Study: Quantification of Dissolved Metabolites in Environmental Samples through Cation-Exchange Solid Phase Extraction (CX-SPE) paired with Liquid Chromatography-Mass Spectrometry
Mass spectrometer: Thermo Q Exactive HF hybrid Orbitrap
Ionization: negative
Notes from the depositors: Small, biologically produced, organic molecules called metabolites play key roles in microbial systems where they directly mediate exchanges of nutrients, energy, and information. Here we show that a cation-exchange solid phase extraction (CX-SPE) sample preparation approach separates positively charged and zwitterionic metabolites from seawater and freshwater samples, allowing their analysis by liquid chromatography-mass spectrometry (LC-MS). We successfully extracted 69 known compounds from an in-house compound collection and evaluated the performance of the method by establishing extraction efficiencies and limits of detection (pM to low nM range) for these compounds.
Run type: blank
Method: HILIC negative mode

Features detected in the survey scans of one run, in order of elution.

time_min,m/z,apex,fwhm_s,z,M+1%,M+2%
2.17,274.040,1.1e5,7,-,-,-
2.17,161.024,8.9e4,6,-,-,-
2.17,198.113,8.8e4,8,-,-,-
2.17,182.020,8.7e4,5,-,-,-
2.19,673.097,3.6e5,4,-,-,-
2.19,119.049,3.5e5,8,-,-,-
2.19,151.039,3.4e5,7,-,-,-
2.19,131.071,2.6e5,11,-,-,-
2.19,392.973,2.1e5,6,-,-,-
2.19,61.017,1.9e5,21,-,-,-
2.19,336.403,1.9e5,6,-,-,-
2.19,219.057,1.4e5,7,-,-,-
2.19,224.986,1.4e5,7,-,-,-
2.19,336.390,1.3e5,6,-,-,-
2.19,203.002,1.2e5,7,-,-,-
2.19,136.076,1.2e5,8,-,-,-
2.19,120.045,1.2e5,7,-,-,-
2.19,211.044,1.1e5,9,-,-,-
2.19,136.016,1.0e5,6,-,-,-
2.19,212.986,8.3e4,5,-,-,-
2.19,176.035,8.0e4,7,-,-,-
2.19,283.638,5.5e4,6,-,-,-
2.20,196.025,3.4e5,6,-,-,-
2.20,210.041,3.4e5,14,-,-,-
2.20,396.080,2.6e5,6,-,-,-
2.20,148.952,1.9e5,332,-,-,-
2.20,92.050,1.8e5,11,-,-,-
2.20,140.071,1.7e5,20,-,-,-
2.20,252.067,1.7e5,7,-,-,-
2.20,266.068,1.1e5,10,-,-,-
2.20,119.061,1.1e5,18,-,-,-
2.20,164.035,1.0e5,32,-,-,-
2.20,168.103,1.0e5,7,-,-,-
2.20,192.103,9.1e4,11,-,-,-
2.20,277.073,7.8e4,7,-,-,-
2.20,374.036,6.0e4,4,-,-,-
2.20,265.018,5.6e4,5,-,-,-
2.22,122.060,2.6e5,7,-,-,-
2.22,155.960,1.6e5,10,-,-,-
2.22,187.061,1.5e5,21,-,-,-
2.22,261.114,1.3e5,13,-,-,-
2.22,212.002,9.8e4,6,-,-,-
2.22,141.001,9.5e4,81,-,-,-
2.22,188.071,9.1e4,12,-,-,-
2.22,61.004,8.3e4,8,-,-,-
2.22,328.156,7.9e4,13,-,-,-
2.22,168.996,7.4e4,8,-,-,-
2.22,229.072,6.0e4,14,-,-,-
2.23,136.040,3.2e5,7,-,-,-
2.23,269.083,2.8e5,5,-,-,-
2.23,173.082,2.7e5,6,-,-,-
2.23,137.060,2.1e5,7,-,-,-
2.23,195.066,2.0e5,7,-,-,-
2.23,115.039,1.9e5,5,-,-,-
2.23,255.013,1.9e5,5,-,-,-
2.23,160.076,1.9e5,5,-,-,-
2.23,234.077,1.9e5,9,-,-,-
2.23,195.506,1.8e5,5,-,-,-
2.23,227.093,1.3e5,32,-,-,-
2.23,127.076,1.2e5,7,-,-,-
2.23,257.013,1.2e5,5,-,-,-
2.23,277.109,1.1e5,12,-,-,-
2.23,252.090,1.1e5,4,-,-,-
2.23,217.109,9.2e4,11,-,-,-
2.23,317.140,9.1e4,7,-,-,-
2.23,180.066,8.8e4,11,-,-,-
2.23,231.023,8.6e4,8,-,-,-
2.23,151.051,8.5e4,14,-,-,-
2.23,273.077,7.7e4,14,-,-,-
2.23,242.014,7.3e4,5,-,-,-
2.23,234.114,7.0e4,10,-,-,-
2.23,276.089,6.6e4,10,-,-,-
2.23,251.093,6.6e4,10,-,-,-
2.23,264.125,6.3e4,7,-,-,-
2.23,194.119,6.0e4,11,-,-,-
2.25,96.959,3.9e5,15,-,-,-
2.25,150.055,3.8e5,5,-,-,-
2.25,291.092,3.2e5,4,-,-,-
2.25,185.082,3.1e5,5,-,-,-
2.25,90.009,2.8e5,12,-,-,-
2.25,179.071,2.8e5,5,-,-,-
2.25,193.087,2.7e5,15,-,-,-
2.25,225.013,2.6e5,4,-,-,-
2.25,198.078,2.4e5,5,-,-,-
2.25,144.056,2.3e5,5,-,-,-
2.25,151.076,2.2e5,5,-,-,-
2.25,200.129,2.2e5,4,-,-,-
2.25,174.970,2.1e5,8,-,-,-
2.25,94.029,2.1e5,12,-,-,-
2.25,125.060,2.1e5,5,-,-,-
2.25,201.113,2.1e5,4,-,-,-
2.25,222.077,2.1e5,6,-,-,-
2.25,199.097,2.1e5,18,-,-,-
2.25,303.034,2.1e5,5,-,-,-
2.25,116.024,2.0e5,5,-,-,-
2.25,178.050,2.0e5,6,-,-,-
2.25,161.082,1.9e5,11,-,-,-
2.25,93.008,1.9e5,7,-,-,-
2.25,219.033,1.9e5,3,-,-,-
2.25,169.050,1.9e5,5,-,-,-
